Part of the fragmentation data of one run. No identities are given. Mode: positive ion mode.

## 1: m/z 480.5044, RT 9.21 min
163.0669[2] | 198.0758[4] | 228.2281[7] | 229.2173[3] | 237.0985[4] | 256.2562[15] | 257.2647[3] | 281.2941[4] | 284.2849[3] | 293.1714[3] | 326.3399[3] | 337.1981[3] | 349.1275[2] | 354.3392[3] | 367.0423[4] | 391.2450[4] | 435.0973[2] | 480.5055[100]

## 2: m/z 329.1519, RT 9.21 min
141.0885[69] | 143.1021[77] | 155.1022[100] | 193.1511[92] | 210.1332[71] | 211.1541[68] | 227.1559[81] | 267.1587[60] | 267.1983[68] | 270.2013[29] | 270.2386[60] | 294.2291[71] | 306.8286[61] | 327.1690[100] | 327.3091[61]

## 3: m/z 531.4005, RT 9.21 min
97.1022[21] | 105.0017[28] | 115.0186[14] | 115.0688[15] | 123.0092[29] | 169.1825[15] | 201.1316[17] | 207.1116[13] | 258.0539[11] | 273.1863[37] | 313.1268[18] | 330.9910[13] | 331.1222[13] | 335.2112[15] | 343.1342[13] | 345.2027[37] | 528.5121[11] | 531.4062[100]

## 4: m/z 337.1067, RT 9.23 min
109.0833[11] | 111.1176[5] | 151.0960[7] | 151.1495[10] | 181.0963[6] | 182.1953[5] | 195.1226[5] | 242.1466[4] | 278.1906[6] | 319.2390[4] | 321.2189[4] | 321.2962[4] | 321.3159[5] | 335.1353[12] | 335.1638[6] | 335.2355[8] | 335.2985[6] | 337.1096[100]

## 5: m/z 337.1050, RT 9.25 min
97.1009[3] | 101.0577[3] | 151.1423[2] | 167.0668[3] | 191.1429[3] | 207.0966[3] | 223.2045[3] | 243.2092[3] | 277.1028[3] | 295.1862[3] | 300.1391[3] | 314.0479[3] | 319.2042[3] | 321.3132[4] | 335.1833[8] | 335.2252[6] | 335.3325[2] | 337.1046[100]

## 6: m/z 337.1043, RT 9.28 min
97.0613[4] | 97.0989[3] | 114.0961[3] | 127.0734[3] | 133.0820[3] | 135.0760[3] | 139.1188[4] | 142.1309[4] | 163.1137[3] | 238.1739[2] | 264.1557[2] | 303.1032[4] | 321.2057[3] | 321.3094[6] | 335.1392[4] | 335.1847[3] | 335.2198[2] | 337.1036[100]

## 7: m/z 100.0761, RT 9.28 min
100.0598[22] | 100.0768[100] | 100.1078[4]

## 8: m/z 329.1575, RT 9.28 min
149.0603[15] | 155.1097[13] | 197.0809[8] | 213.1107[9] | 245.8893[16] | 268.1868[12] | 269.2421[11] | 273.1420[14] | 274.1859[20] | 283.1056[8] | 283.1499[9] | 285.1474[9] | 293.1803[10] | 313.1915[10] | 327.1431[11] | 329.1581[100]

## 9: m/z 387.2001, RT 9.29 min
97.0614[9] | 157.0873[18] | 163.1123[26] | 167.0541[14] | 209.1631[6] | 256.1246[9] | 293.0882[13] | 338.3400[7] | 385.1432[13] | 385.1787[15] | 385.2708[47] | 387.1982[100]

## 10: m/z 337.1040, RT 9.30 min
93.0699[4] | 123.1211[3] | 167.1074[3] | 184.1655[4] | 193.1232[3] | 198.1823[4] | 212.2030[2] | 247.2441[2] | 251.2352[2] | 265.2457[2] | 279.1318[3] | 290.2212[2] | 321.2399[3] | 321.3167[13] | 335.1456[2] | 335.1806[4] | 335.2171[8] | 337.1030[100]

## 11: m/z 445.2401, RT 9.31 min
130.0638[22] | 167.0404[10] | 186.9860[12] | 211.1272[17] | 223.0599[28] | 267.1626[15] | 277.1699[18] | 279.1552[15] | 291.6983[10] | 295.2639[10] | 359.0154[12] | 382.1913[13] | 389.2895[14] | 391.2859[10] | 443.2177[16] | 443.3232[53] | 443.3741[11] | 445.2415[100]

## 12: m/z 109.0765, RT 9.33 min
109.0764[100] | 109.0998[21] | 109.2259[2]

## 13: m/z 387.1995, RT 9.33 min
99.0848[23] | 111.0846[17] | 137.0942[23] | 215.0674[20] | 239.0927[15] | 251.1261[16] | 254.2353[10] | 255.1227[17] | 297.1334[12] | 311.1866[29] | 325.2598[11] | 341.1896[9] | 347.1004[15] | 367.1804[17] | 367.2310[11] | 385.1729[14] | 385.2532[37] | 387.2023[100]

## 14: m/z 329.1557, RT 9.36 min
97.0633[24] | 165.1297[26] | 181.0840[14] | 183.0585[14] | 197.0704[15] | 201.0361[20] | 209.1246[27] | 253.2278[23] | 255.1507[6] | 267.1623[15] | 269.1400[22] | 270.2764[18] | 271.1978[24] | 271.2233[16] | 309.1355[13] | 327.2284[4] | 329.1589[100]

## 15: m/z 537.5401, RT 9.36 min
167.1085[7] | 201.8604[4] | 203.1286[4] | 211.0033[4] | 246.8022[4] | 267.0188[4] | 281.2968[8] | 282.2809[100] | 283.2815[42] | 284.2887[10] | 286.0804[5] | 295.1484[4] | 299.2986[22] | 300.3081[8] | 337.1084[3] | 353.8044[4] | 371.0910[4] | 537.5399[29]

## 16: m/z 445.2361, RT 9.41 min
118.0735[9] | 179.1099[12] | 181.1221[10] | 215.1217[17] | 225.0348[12] | 233.1142[7] | 243.1174[8] | 273.9864[5] | 293.2195[11] | 399.2256[7] | 428.3520[16] | 430.0949[7] | 443.2195[9] | 443.2415[9] | 443.2975[8] | 443.3404[40] | 445.2370[100]

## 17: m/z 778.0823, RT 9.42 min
123.0473[6] | 233.1841[5] | 243.9362[11] | 253.9904[5] | 317.9369[10] | 337.9472[5] | 409.9456[7] | 429.9455[6] | 447.9640[5] | 493.3442[5] | 561.9742[10] | 663.4592[6] | 693.9903[100] | 694.9870[19] | 736.0368[42] | 737.0419[15] | 738.0261[7] | 778.0833[56]

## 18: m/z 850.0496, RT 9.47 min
117.0883[4] | 155.9810[2] | 245.9389[3] | 248.9130[3] | 288.0017[3] | 297.9208[3] | 319.9355[3] | 355.0774[2] | 411.9463[2] | 463.0130[2] | 471.9561[3] | 543.9614[5] | 563.9661[5] | 675.9826[5] | 676.9964[2] | 807.9995[100] | 809.0067[16] | 850.0518[44]

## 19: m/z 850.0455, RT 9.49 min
225.9405[3] | 235.9735[4] | 299.9258[6] | 319.9347[8] | 371.1000[4] | 411.9276[4] | 431.9536[3] | 451.9402[3] | 471.9647[3] | 523.9558[3] | 543.9616[5] | 563.9642[9] | 635.9598[4] | 655.9813[4] | 675.9774[13] | 807.9995[100] | 809.0075[27] | 850.0499[40]

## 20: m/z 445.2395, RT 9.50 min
132.1022[14] | 140.0753[17] | 157.0854[8] | 179.1002[11] | 193.0985[8] | 244.1926[6] | 255.1990[8] | 277.0341[10] | 281.0668[11] | 292.0747[14] | 362.1227[5] | 400.2428[10] | 430.0759[6] | 441.9744[11] | 443.1607[12] | 443.2383[14] | 443.3271[18] | 445.2404[100]

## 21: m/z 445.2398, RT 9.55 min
139.0736[8] | 149.0446[10] | 157.0816[8] | 165.0536[14] | 178.0420[11] | 223.0599[12] | 239.1001[8] | 256.1213[10] | 276.0951[10] | 277.2165[12] | 311.1669[8] | 329.1584[11] | 341.0168[9] | 341.1934[9] | 399.2250[9] | 443.1828[9] | 443.3224[20] | 445.2412[100]

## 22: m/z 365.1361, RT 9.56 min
99.0476[6] | 110.0701[6] | 111.1228[10] | 176.1289[7] | 181.0839[10] | 213.1163[10] | 227.1176[10] | 243.1041[14] | 305.1379[10] | 307.2630[7] | 309.2231[6] | 319.1858[6] | 344.1677[7] | 363.1422[14] | 363.1808[26] | 363.2129[6] | 363.3408[3] | 365.1404[100]

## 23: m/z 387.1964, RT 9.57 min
85.0662[15] | 131.0338[12] | 137.0571[8] | 169.0877[11] | 183.0570[8] | 184.0636[13] | 185.1303[14] | 189.0024[9] | 195.1090[8] | 223.0588[13] | 269.1804[7] | 288.9526[10] | 304.9831[10] | 329.1579[16] | 338.3374[14] | 341.1931[9] | 385.2693[9] | 387.1975[100]

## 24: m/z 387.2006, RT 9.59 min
114.0676[15] | 125.0793[22] | 175.1280[21] | 187.0898[16] | 207.0325[32] | 221.1479[21] | 223.0659[20] | 225.0400[14] | 225.1039[22] | 241.1661[18] | 297.0810[14] | 299.0600[25] | 308.2039[13] | 331.1149[12] | 340.0583[18] | 341.1991[28] | 385.2439[29] | 387.1999[100]

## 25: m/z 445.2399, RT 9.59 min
82.9891[22] | 85.0996[17] | 93.0684[14] | 99.1187[30] | 127.1543[19] | 132.1099[13] | 137.0596[11] | 207.0310[19] | 227.1287[13] | 231.2084[11] | 295.1525[11] | 326.1956[10] | 353.2170[12] | 359.0216[16] | 399.2319[13] | 429.2798[13] | 443.2260[18] | 445.2410[100]

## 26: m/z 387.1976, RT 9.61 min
195.1012[10] | 223.0656[10] | 239.2431[4] | 341.0592[10] | 341.1779[6] | 363.8213[7] | 385.1079[9] | 385.2173[9] | 385.2509[24] | 387.1996[100]

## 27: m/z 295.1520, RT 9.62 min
125.0579[19] | 153.0898[20] | 157.0833[33] | 167.0640[18] | 173.1001[38] | 177.1626[24] | 183.0848[23] | 217.1632[31] | 253.2108[23] | 255.1340[30] | 277.2203[17] | 279.1787[27] | 292.1435[13] | 293.0466[16] | 295.1501[100]

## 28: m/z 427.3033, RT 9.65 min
123.0378[19] | 181.0765[38] | 182.0846[22] | 183.0589[28] | 253.1827[26] | 269.1383[23] | 282.1086[24] | 295.1575[16] | 305.1595[20] | 349.2424[15] | 367.2268[15] | 377.0107[17] | 393.2609[14] | 421.3913[14] | 425.1706[43] | 425.2178[35] | 425.2720[28] | 427.3094[100]

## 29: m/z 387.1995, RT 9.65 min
107.0065[11] | 109.1008[10] | 163.1471[7] | 167.0499[8] | 195.0995[11] | 212.1708[7] | 215.1253[10] | 268.1584[8] | 281.1757[7] | 285.1360[8] | 311.1913[13] | 327.1225[7] | 385.1497[8] | 385.1974[11] | 385.2520[25] | 385.2910[16] | 385.3533[8] | 387.2006[100]

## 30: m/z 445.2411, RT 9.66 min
101.0616[12] | 113.1301[20] | 124.0870[18] | 133.1045[17] | 153.0932[18] | 181.0720[16] | 183.2023[22] | 225.0459[13] | 238.1497[13] | 305.0913[15] | 313.1364[17] | 355.2008[15] | 383.2910[12] | 399.2034[12] | 400.2364[10] | 430.2734[11] | 443.3053[43] | 445.2423[100]

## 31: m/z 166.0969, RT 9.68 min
84.0440[15] | 124.0850[13] | 125.0787[22] | 166.0992[100]

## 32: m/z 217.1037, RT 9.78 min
123.0780[19] | 217.1041[100]

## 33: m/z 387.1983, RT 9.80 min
97.0678[6] | 113.0590[9] | 209.0778[7] | 217.1594[5] | 223.0670[6] | 255.1144[15] | 271.1038[6] | 273.1711[5] | 281.1013[5] | 287.1371[7] | 313.1532[6] | 325.1912[6] | 327.0120[6] | 338.9726[8] | 385.1408[6] | 385.1893[11] | 385.2496[18] | 387.2000[100]

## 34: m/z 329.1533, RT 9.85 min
90.9741[11] | 113.0587[7] | 159.0869[9] | 197.0779[11] | 211.1280[8] | 228.9754[6] | 249.1995[9] | 253.1485[7] | 281.9000[10] | 283.1550[15] | 311.1541[15] | 327.0869[6] | 327.1741[8] | 327.2498[8] | 327.3839[7] | 329.1536[100]

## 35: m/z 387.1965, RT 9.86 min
98.9877[16] | 138.0648[20] | 169.0826[14] | 173.1367[21] | 189.0428[13] | 211.0078[17] | 227.1100[20] | 241.0659[25] | 255.1151[22] | 280.1152[7] | 304.9325[5] | 324.1511[19] | 327.0826[5] | 336.8903[16] | 385.1803[12] | 385.2144[16] | 385.2574[16] | 387.1943[100]

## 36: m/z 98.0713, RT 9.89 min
98.0705[100]

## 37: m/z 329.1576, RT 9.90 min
123.0384[17] | 124.0956[18] | 125.0186[19] | 137.0575[13] | 155.0691[15] | 165.1109[30] | 181.0936[22] | 184.8880[9] | 253.0937[4] | 255.1169[18] | 262.1960[17] | 271.1084[18] | 283.1519[18] | 291.1103[19] | 327.1599[15] | 327.2279[16] | 329.1621[100]

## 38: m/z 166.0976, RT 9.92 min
107.0611[15] | 124.0876[29] | 125.0785[40] | 148.0948[8] | 149.0800[29] | 149.1073[15] | 150.0950[15] | 166.0999[100]

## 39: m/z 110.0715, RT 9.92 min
93.0441[7] | 110.0708[100]

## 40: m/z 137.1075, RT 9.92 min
96.0817[34] | 109.0759[27] | 137.1093[100]

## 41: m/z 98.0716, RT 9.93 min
80.9370[100]

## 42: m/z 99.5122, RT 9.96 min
77.9984[37] | 88.0009[36] | 90.9479[100] | 92.9488[68] | 97.0082[43] | 98.0070[43]

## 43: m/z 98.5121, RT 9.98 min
87.0051[85] | 88.0048[100] | 90.9457[14] | 96.0063[71] | 97.0117[25]

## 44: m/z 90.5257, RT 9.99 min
82.0132[19] | 86.9464[6] | 87.0052[100] | 88.0050[25] | 88.0218[39]

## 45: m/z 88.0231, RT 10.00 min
87.0029[100]

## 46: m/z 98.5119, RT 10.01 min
81.9346[5] | 87.0041[100] | 90.9469[8] | 91.9483[5] | 96.0102[20]

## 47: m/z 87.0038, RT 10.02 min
87.0063[100]

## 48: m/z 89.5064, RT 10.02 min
77.9979[6] | 86.0072[3] | 87.0045[100]

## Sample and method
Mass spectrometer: maXis
Run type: blank
Data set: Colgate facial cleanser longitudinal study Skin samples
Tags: Facial cleanser, skin, temporal
